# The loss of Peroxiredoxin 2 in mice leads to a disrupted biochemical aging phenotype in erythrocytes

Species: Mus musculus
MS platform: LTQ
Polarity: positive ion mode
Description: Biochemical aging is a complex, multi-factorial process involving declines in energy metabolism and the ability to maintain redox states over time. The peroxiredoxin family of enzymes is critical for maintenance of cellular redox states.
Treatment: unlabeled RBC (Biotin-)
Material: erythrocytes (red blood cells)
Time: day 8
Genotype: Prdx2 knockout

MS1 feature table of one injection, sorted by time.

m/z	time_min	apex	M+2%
389.9	2.22	7.5e3	-
415.8	2.22	6.8e3	-
232.1	2.23	3.1e4	-
269.2	2.23	1.5e4	-
318.1	2.23	1.0e4	-
343.7	2.23	7.7e3	-
117.2	2.24	1.4e4	-
304.0	2.24	1.1e4	-
154.2	2.24	7.7e3	-
297.0	2.24	7.2e3	-
410.2	2.24	6.7e3	-
261.1	2.25	9.0e3	-
256.1	2.25	6.0e4	-
275.1	2.26	3.5e4	-
164.0	2.27	3.9e4	-
289.0	2.27	1.2e4	-
253.1	2.27	8.8e3	-
284.1	2.28	1.9e4	-
289.2	2.28	9.6e3	-
247.1	2.28	8.9e3	-
244.1	2.29	1.8e4	-
245.1	2.29	1.6e4	-
101.2	2.29	1.1e4	-
329.2	2.30	1.3e4	-
238.1	2.30	7.8e3	-
239.2	2.31	1.7e4	-
121.1	2.31	5.1e4	-
300.2	2.33	2.9e4	-
599.4	2.33	6.7e3	-
246.1	2.33	2.8e4	-
384.1	2.34	6.8e3	-
224.0	2.35	2.1e4	-
409.1	2.36	6.8e3	-
328.2	2.39	7.5e3	-
410.1	2.41	7.1e3	-
179.1	2.42	2.2e4	-
429.0	2.43	6.6e3	-
473.2	2.44	7.2e3	-
411.1	2.46	1.5e4	-
409.2	2.46	7.7e3	-
193.2	2.47	1.6e4	-
411.7	2.48	1.4e4	-
261.1	2.48	1.4e4	-
283.1	2.48	1.3e4	-
242.1	2.48	1.3e4	-
300.0	2.49	5.6e4	-
264.1	2.49	9.7e3	-
305.1	2.49	7.9e3	-
412.8	2.49	7.3e3	-
188.0	2.50	3.5e4	-
319.2	2.50	2.5e4	-
297.1	2.50	1.3e4	-
252.1	2.50	8.0e3	-
409.9	2.50	7.5e3	-
160.1	2.50	1.9e4	-
328.1	2.51	2.0e4	-
222.1	2.51	1.5e4	-
441.9	2.51	1.2e4	-
172.2	2.52	1.9e4	-
161.0	2.52	1.6e4	-
225.1	2.54	1.5e4	-
312.3	2.55	6.8e3	-
190.1	2.55	2.2e4	-
417.3	2.55	1.5e4	-
329.9	2.56	2.4e4	-
228.1	2.56	2.0e4	-
274.0	2.56	7.6e3	-
227.1	2.57	4.4e4	-
284.1	2.57	2.1e4	-
189.1	2.57	1.6e4	-
236.1	2.57	8.8e3	-
249.1	2.57	8.3e3	-
219.1	2.58	2.1e4	-
214.1	2.58	1.5e4	-
258.1	2.58	1.2e4	-
369.3	2.58	8.3e3	-
418.4	2.58	8.3e3	-
250.1	2.58	7.9e3	-
267.1	2.58	7.5e3	-
192.1	2.59	3.3e4	-
372.0	2.59	8.2e3	-
300.0	2.60	2.1e4	-
299.1	2.60	1.6e4	-
230.1	2.60	1.3e4	-
221.1	2.60	1.3e4	-
394.4	2.61	4.1e4	-
376.0	2.61	1.2e4	-
301.9	2.61	4.1e4	-
452.5	2.61	1.5e4	-
397.1	2.61	1.4e4	-
287.0	2.61	1.3e4	-
320.4	2.61	1.1e4	-
576.9	2.61	1.1e4	-
293.2	2.61	1.1e4	-
447.1	2.61	8.9e3	-
428.2	2.61	8.6e3	-
361.1	2.61	7.1e3	-
437.0	2.61	7.1e3	-
458.2	2.62	5.7e4	13
591.0	2.62	4.4e4	-
